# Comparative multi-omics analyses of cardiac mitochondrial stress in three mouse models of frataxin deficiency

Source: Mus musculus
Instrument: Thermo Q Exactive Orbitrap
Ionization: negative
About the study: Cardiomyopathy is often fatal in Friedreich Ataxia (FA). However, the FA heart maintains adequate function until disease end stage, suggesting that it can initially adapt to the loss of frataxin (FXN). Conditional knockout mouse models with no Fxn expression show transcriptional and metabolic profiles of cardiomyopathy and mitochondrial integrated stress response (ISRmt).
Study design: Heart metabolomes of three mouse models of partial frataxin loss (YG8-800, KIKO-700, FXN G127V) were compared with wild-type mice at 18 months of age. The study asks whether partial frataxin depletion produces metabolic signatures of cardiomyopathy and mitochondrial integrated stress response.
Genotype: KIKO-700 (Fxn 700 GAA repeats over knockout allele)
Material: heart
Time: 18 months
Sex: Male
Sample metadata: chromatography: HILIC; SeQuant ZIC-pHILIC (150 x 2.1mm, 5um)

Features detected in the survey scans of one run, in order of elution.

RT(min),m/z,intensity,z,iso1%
13.85,229.046,1.7e4,-,-
13.85,119.039,1.7e4,-,-
13.85,747.069,1.4e4,-,-
13.87,247.057,4.6e4,-,-
13.87,649.093,2.0e4,-,-
13.87,219.051,1.5e4,-,-
13.87,236.988,1.4e4,-,-
13.87,127.076,1.3e4,-,-
13.87,117.023,1.3e4,-,-
13.90,150.001,3.2e4,-,-
13.90,677.090,1.7e4,-,-
13.90,113.989,1.4e4,-,-
13.90,198.077,1.4e4,-,-
13.90,127.998,1.3e4,-,-
13.92,195.992,1.3e5,-,-
13.92,190.036,5.2e4,-,-
13.92,152.002,3.1e4,-,-
13.92,325.071,2.6e4,-,-
13.92,170.997,2.2e4,-,-
13.92,140.072,1.7e4,-,-
13.92,112.988,1.5e4,-,-
13.92,256.236,1.4e4,-,-
13.94,165.040,7.5e4,-,-
13.94,149.989,2.1e4,-,-
13.94,403.555,2.0e4,-,-
13.96,157.025,1.7e4,-,-
13.98,554.123,2.4e4,-,-
14.01,602.090,6.5e4,1,25
14.01,118.999,6.5e4,-,-
14.01,130.061,1.5e4,-,-
14.01,161.010,1.4e4,-,-
14.01,444.033,1.3e4,-,-
14.01,166.062,1.3e4,-,-
14.01,181.014,1.3e4,-,-
14.03,154.975,6.6e4,-,-
14.03,300.541,5.9e4,2,22
14.03,150.001,3.5e4,-,-
14.03,149.009,1.7e4,-,-
14.03,109.008,1.5e4,-,-
14.03,181.051,1.4e4,-,-
14.03,193.062,1.3e4,-,-
14.05,298.931,5.2e4,-,-
14.05,358.869,1.3e4,-,-
14.07,236.023,5.9e4,-,-
14.07,313.004,4.1e4,-,-
14.07,235.046,1.4e4,-,-
14.07,260.964,1.3e4,-,-
14.10,128.031,2.5e4,-,-
14.10,292.915,2.0e4,-,-
14.10,129.970,1.5e4,-,-
14.10,320.913,1.3e4,-,-
14.12,260.976,7.3e4,-,-
14.12,303.083,6.1e4,-,-
14.12,238.910,1.6e4,-,-
14.12,197.895,1.6e4,-,-
14.12,401.060,1.5e4,-,-
14.12,275.089,1.3e4,-,-
14.14,588.075,3.1e4,-,-
14.14,274.872,2.8e4,-,-
14.14,181.947,2.0e4,-,-
14.14,807.009,1.6e4,-,-
14.14,171.030,1.4e4,-,-
14.14,189.040,1.3e4,-,-
14.16,163.061,1.8e4,-,-
14.19,136.015,1.3e4,-,-
14.21,687.050,6.3e4,-,-
14.21,128.031,2.1e4,-,-
14.21,434.851,1.5e4,-,-
14.21,330.060,1.3e4,-,-
14.23,195.906,3.2e4,-,-
14.23,217.980,2.2e4,-,-
14.23,132.982,1.6e4,-,-
14.23,117.024,1.5e4,-,-
14.23,109.008,1.4e4,-,-
14.25,261.073,4.0e4,-,-
14.25,276.941,2.1e4,-,-
14.25,709.031,1.9e4,-,-
14.25,168.005,1.9e4,-,-
14.28,387.045,7.3e4,-,-
14.28,272.883,2.7e4,-,-
14.28,386.095,2.0e4,-,-
14.28,136.007,2.0e4,-,-
14.28,118.969,1.5e4,-,-
14.28,214.981,1.5e4,-,-
14.30,154.928,3.8e4,-,-
14.30,189.124,3.6e4,-,-
14.30,223.020,3.5e4,-,-
14.30,282.957,2.9e4,-,-
14.30,388.993,2.8e4,-,-
14.30,238.981,2.0e4,-,-
14.30,325.071,1.8e4,-,-
14.32,311.049,3.3e4,-,-
14.32,409.027,1.7e4,-,-
14.32,292.958,1.4e4,-,-
14.32,192.991,1.3e4,-,-
14.34,247.057,9.1e4,-,-
14.34,395.088,5.2e4,-,-
14.34,229.046,2.5e4,-,-
14.34,181.009,1.8e4,-,-
14.34,144.981,1.2e4,-,-
14.37,283.029,1.7e4,-,-
14.37,172.958,1.4e4,-,-
14.39,186.965,2.4e4,-,-
14.39,485.987,1.8e4,-,-
14.39,132.995,1.8e4,-,-
14.39,604.106,1.7e4,-,-
14.39,119.039,1.6e4,-,-
14.39,109.008,1.3e4,-,-
14.39,119.031,1.3e4,-,-
14.41,210.972,4.7e4,-,-
14.41,116.983,3.5e4,-,-
14.41,288.950,2.4e4,-,-
14.41,351.057,2.3e4,-,-
14.41,546.075,2.1e4,-,-
14.41,162.056,1.8e4,-,-
14.41,145.041,1.6e4,-,-
14.41,197.057,1.5e4,-,-
14.41,117.024,1.3e4,-,-
14.43,388.009,8.2e4,-,-
14.43,168.981,5.3e4,-,-
14.43,208.937,1.9e4,-,-
14.43,199.097,1.3e4,-,-
14.46,166.975,6.9e4,-,-
14.46,304.982,3.0e4,-,-
14.48,117.056,6.3e4,-,-
14.48,485.974,5.3e4,-,-
14.48,254.904,3.5e4,-,-
14.48,252.915,3.3e4,-,-
14.48,282.953,3.1e4,-,-
14.48,272.915,2.4e4,-,-
14.48,76.012,2.3e4,-,-
14.48,96.956,2.2e4,-,-
14.48,183.507,1.9e4,-,-
14.50,744.083,5.1e4,-,-
14.50,194.917,4.1e4,-,-
14.50,104.043,2.0e4,-,-
14.52,463.993,1.5e5,-,-
14.52,371.538,1.4e5,2,26
14.52,98.964,4.3e4,-,-
14.52,288.987,3.6e4,-,-
14.52,583.943,3.1e4,-,-
14.52,183.011,3.0e4,-,-
14.52,176.926,2.0e4,-,-
14.52,187.025,1.6e4,-,-
14.52,194.998,1.6e4,-,-
14.52,507.957,1.6e4,-,-
14.54,176.917,6.7e4,-,-
14.54,97.959,3.4e4,-,-
14.54,320.977,3.3e4,-,-
14.54,150.001,2.8e4,-,-
14.54,138.028,1.8e4,-,-
14.54,252.943,1.7e4,-,-
14.54,218.886,1.5e4,-,-
14.54,205.072,1.2e4,-,-
14.57,195.927,1.2e5,-,-
14.57,103.004,5.9e4,-,-
14.57,314.877,4.9e4,-,-
14.57,173.045,2.9e4,-,-
14.57,112.023,2.6e4,-,-
14.57,292.896,1.7e4,-,-
14.57,135.895,1.5e4,-,-
14.57,117.023,1.3e4,-,-
14.57,185.057,1.3e4,-,-
14.57,605.927,1.3e4,-,-
14.59,433.983,1.0e5,-,-
14.59,131.082,9.1e4,-,-
14.59,178.963,7.0e4,-,-
14.59,149.036,1.9e4,-,-
14.59,178.950,1.9e4,-,-
14.59,330.842,1.7e4,-,-
14.59,213.026,1.7e4,-,-
14.59,119.039,1.7e4,-,-
14.59,218.914,1.4e4,-,-
14.59,330.851,1.3e4,-,-
14.61,232.010,1.3e5,-,-
14.61,196.885,1.2e5,-,-
14.61,336.858,6.9e4,-,-
14.61,259.839,5.5e4,-,-
14.61,455.964,4.2e4,-,-
14.61,150.001,3.3e4,-,-
14.61,160.025,2.9e4,-,-
14.61,113.061,2.5e4,-,-
14.61,314.886,2.2e4,-,-
14.61,254.894,2.2e4,-,-
14.61,96.963,1.9e4,-,-
14.61,131.054,1.8e4,-,-
14.61,158.950,1.8e4,-,-
14.61,197.885,1.6e4,-,-
14.63,167.504,7.0e4,-,-
14.63,218.905,4.5e4,-,-
14.63,254.949,2.6e4,-,-
14.63,442.017,2.1e4,-,-
14.63,256.236,1.3e4,-,-
14.65,216.919,1.4e5,-,-
14.65,357.998,5.7e4,-,-
14.65,135.031,5.7e4,-,-
14.65,336.868,4.9e4,-,-
14.65,118.942,4.8e4,-,-
14.65,238.892,4.8e4,-,-
14.65,604.070,3.7e4,-,-
